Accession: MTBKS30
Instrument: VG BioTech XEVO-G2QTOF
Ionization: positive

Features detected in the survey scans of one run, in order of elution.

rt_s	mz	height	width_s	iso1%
128	181.061	4.3e2	1	-
129	202.951	3.9e2	4	-
129	128.946	3.9e2	1	-
129	271.073	4.7e2	1	-
129	171.991	3.0e2	2	-
129	606.232	5.5e2	2	33
129	355.102	5.1e2	1	-
129	253.155	5.4e2	1	-
130	606.252	4.9e2	1	-
130	355.102	6.3e2	1	-
130	202.953	3.6e2	1	-
131	171.993	3.7e2	0	-
131	169.977	3.5e2	7	-
131	355.097	6.3e2	1	-
131	606.243	3.4e2	1	-
132	253.148	7.0e2	1	-
132	232.099	3.9e2	1	-
132	202.952	3.3e2	2	-
132	186.956	4.8e2	7	-
133	169.974	3.2e2	1	-
133	232.096	6.8e2	1	-
133	250.131	5.0e2	2	-
133	232.104	3.4e2	1	-
134	186.958	4.1e2	2	-
134	141.958	5.9e2	6	-
134	125.064	5.2e2	2	-
134	182.986	3.9e2	1	-
134	605.247	3.4e2	1	-
134	110.020	4.3e2	1	-
134	128.953	4.0e2	2	-
134	138.055	3.6e2	3	-
134	249.119	5.2e2	1	-
134	249.124	7.5e2	1	-
134	605.240	4.2e2	1	-
135	130.963	4.5e2	1	-
135	128.949	4.3e2	1	-
136	605.221	3.1e2	1	-
136	192.063	3.5e2	1	-
136	605.233	5.3e2	1	34
136	171.993	3.4e2	2	-
136	209.093	4.3e2	2	-
136	169.977	4.0e2	4	-
136	103.054	3.9e2	3	-
137	192.066	5.4e2	3	-
137	252.140	5.2e2	1	28
137	202.952	3.1e2	4	-
138	237.085	3.8e2	1	-
138	186.956	5.2e2	6	-
138	149.063	4.7e2	1	-
139	182.985	4.1e2	3	-
139	278.606	4.1e2	0	-
140	202.952	4.1e2	2	-
140	171.991	3.2e2	1	-
140	278.604	6.8e2	1	-
140	171.995	5.0e2	2	-
141	188.038	4.1e2	3	-
141	171.992	4.0e2	3	-
141	113.965	3.1e2	0	-
142	111.020	3.5e2	1	-
142	128.953	4.3e2	1	-
142	169.975	3.7e2	1	-
142	605.246	6.6e2	2	-
142	606.236	3.6e2	1	-
143	169.978	4.3e2	4	-
143	186.953	5.2e2	1	-
143	202.954	3.5e2	1	-
143	182.985	3.7e2	1	-
144	166.081	3.4e2	1	-
144	184.093	3.1e2	1	-
144	202.106	8.6e2	1	-
144	113.060	3.2e2	1	-
145	186.955	5.0e2	2	-
145	202.950	4.7e2	1	-
145	202.111	5.3e2	1	-
145	265.120	3.9e2	2	-
145	221.130	3.7e2	1	-
146	235.112	4.9e2	1	-
146	141.959	5.8e2	4	-
146	202.950	3.2e2	1	-
147	221.123	3.8e2	2	-
147	171.995	3.2e2	3	-
147	169.975	3.0e2	1	-
147	186.959	3.1e2	1	-
147	606.239	3.9e2	3	-
148	203.140	8.6e2	3	-
149	253.147	3.4e2	0	-
149	249.121	5.0e2	1	-
149	171.993	3.6e2	3	-
150	128.951	6.4e2	10	-
150	236.145	7.0e2	2	-
150	147.044	4.1e2	1	-
150	141.956	4.0e2	1	-
151	182.985	4.7e2	1	-
151	202.953	3.4e2	1	-
151	838.295	3.0e2	0	-
151	484.203	3.5e2	1	-
151	252.143	5.4e2	2	-
151	169.976	4.9e2	2	-
152	141.958	4.0e2	1	-
152	171.993	4.0e2	2	-
152	128.947	3.8e2	1	-
152	182.982	3.6e2	2	-
152	207.048	3.2e2	1	-
153	646.248	4.8e2	1	-
153	235.146	5.2e2	1	-
153	171.996	3.3e2	1	-
154	266.163	4.0e2	2	-
154	954.359	3.7e2	1	54
154	111.019	4.8e2	2	-
154	163.040	3.8e2	1	-
154	130.969	6.5e2	1	-
154	335.112	4.4e2	1	-
154	186.954	5.8e2	1	-
154	113.963	3.0e2	2	-
155	954.340	3.6e2	1	-
155	169.977	4.2e2	4	-
155	342.210	4.1e2	1	-
155	206.043	6.5e2	2	-
155	342.214	4.9e2	2	23
155	985.347	3.2e2	4	-
155	163.035	3.4e2	1	-
155	182.985	3.2e2	6	-
156	646.255	5.9e2	1	-
156	454.190	3.4e2	3	-
156	111.021	4.6e2	3	-
156	1014.363	3.4e2	1	-
156	484.209	7.6e2	1	-
156	646.264	4.6e2	2	-
156	186.953	4.4e2	3	-
157	207.065	4.3e2	3	-
157	646.241	3.6e2	3	-
158	793.305	3.4e2	3	-
158	202.953	3.2e2	3	-
159	792.300	4.0e2	0	-
159	169.972	3.0e2	2	-
159	822.314	3.9e2	1	-
159	515.104	3.8e2	0	-
159	298.099	3.5e2	0	-
160	499.125	3.2e2	1	-
160	298.093	3.1e2	1	-
160	711.199	4.5e2	1	-
160	822.320	4.1e2	1	-
160	267.155	4.7e2	1	-
160	141.958	5.0e2	1	-
160	130.969	3.9e2	1	-
161	707.173	3.7e2	3	-
161	705.164	5.2e2	1	-
161	499.130	3.9e2	1	-
161	448.198	3.8e2	1	-
161	705.178	3.6e2	1	-
161	186.956	5.7e2	8	-
161	248.129	5.3e2	2	-
162	516.125	3.4e2	1	-
162	165.054	3.2e2	2	-
162	182.985	3.7e2	2	-
163	147.041	3.0e2	1	-
163	235.144	7.0e2	3	-
163	448.199	7.0e2	1	-
163	141.957	4.7e2	1	-
163	448.191	7.2e2	1	-
163	128.950	5.0e2	8	-
163	515.115	5.0e2	1	-
163	710.211	3.9e2	1	-
164	660.167	3.3e2	1	-
164	707.182	4.0e2	1	-
164	177.049	3.6e2	1	-
164	251.136	5.1e2	1	-
165	660.185	4.1e2	1	-
165	710.203	4.4e2	2	-
165	169.974	3.4e2	1	-
165	251.141	3.8e2	1	-
165	660.165	7.5e2	1	-
165	154.990	3.5e2	2	-
166	517.134	4.2e2	2	-
166	307.170	5.2e2	3	-
166	169.979	6.2e2	1	-
166	710.198	3.5e2	1	-
167	110.020	4.0e2	2	-
167	182.984	3.8e2	1	-
167	265.158	6.2e2	1	-
167	202.950	3.7e2	2	-
167	141.958	3.6e2	2	-
167	251.138	3.5e2	1	-
168	206.099	7.0e2	1	-
168	146.058	3.8e2	2	-
168	206.102	7.0e2	1	-
168	660.166	6.1e2	2	-
168	186.956	4.9e2	5	-
168	182.984	4.8e2	3	-
168	709.204	5.9e2	1	-
169	171.991	4.1e2	2	-
169	169.975	4.1e2	2	-
169	128.950	5.2e2	8	-
170	660.179	5.6e2	2	-
170	190.088	4.5e2	2	-
170	141.960	3.5e2	3	-
170	692.175	3.4e2	2	-
170	130.966	8.2e2	6	-
170	190.085	4.2e2	2	23
171	128.954	3.8e2	2	-
